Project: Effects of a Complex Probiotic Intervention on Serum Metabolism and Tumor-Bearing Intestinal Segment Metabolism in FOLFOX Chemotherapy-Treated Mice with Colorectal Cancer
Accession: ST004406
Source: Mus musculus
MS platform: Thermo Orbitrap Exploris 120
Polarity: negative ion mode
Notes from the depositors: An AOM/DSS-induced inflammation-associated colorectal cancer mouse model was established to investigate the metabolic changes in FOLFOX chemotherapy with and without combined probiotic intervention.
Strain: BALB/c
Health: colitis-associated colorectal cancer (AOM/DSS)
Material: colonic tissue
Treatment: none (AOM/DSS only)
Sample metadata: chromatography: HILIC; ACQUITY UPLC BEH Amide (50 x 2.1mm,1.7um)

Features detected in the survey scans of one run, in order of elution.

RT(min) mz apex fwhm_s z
1.69 166.983 1.0e5 13 -
1.70 849.531 6.9e5 4 1
1.70 544.375 6.0e5 3 1
1.70 520.375 4.5e5 3 -
1.70 532.375 4.3e5 4 1
1.70 453.153 3.5e5 4 -
1.70 501.251 3.0e5 5 -
1.70 327.133 3.0e5 4 -
1.70 775.594 2.2e5 3 -
1.70 234.975 1.6e5 26 -
1.70 503.240 1.5e5 3 -
1.70 778.569 1.4e5 3 -
1.70 86.024 1.4e5 32 -
1.70 197.807 1.4e5 27 -
1.70 184.061 1.3e5 8 -
1.70 848.531 1.3e5 3 -
1.70 143.071 1.2e5 3 -
1.70 142.050 1.2e5 7 -
1.70 490.240 1.1e5 3 -
1.70 148.043 1.1e5 3 -
1.70 158.082 1.0e5 3 -
1.70 220.995 1.0e5 18 -
1.70 187.097 9.6e4 5 -
1.70 379.098 9.0e4 6 -
1.70 199.804 8.4e4 15 -
1.72 115.040 9.4e5 5 -
1.72 84.620 9.1e5 3 -
1.72 843.583 8.0e5 3 1
1.72 800.589 7.3e5 3 1
1.72 361.124 5.7e5 13 1
1.72 865.504 5.1e5 4 1
1.72 859.555 5.0e5 4 1
1.72 822.511 4.1e5 4 1
1.72 846.558 3.9e5 4 -
1.72 805.600 3.8e5 3 -
1.72 84.732 3.8e5 3 -
1.72 838.484 3.3e5 4 1
1.72 84.951 3.2e5 4 -
1.72 235.973 3.2e5 31 -
1.72 845.556 3.0e5 3 -
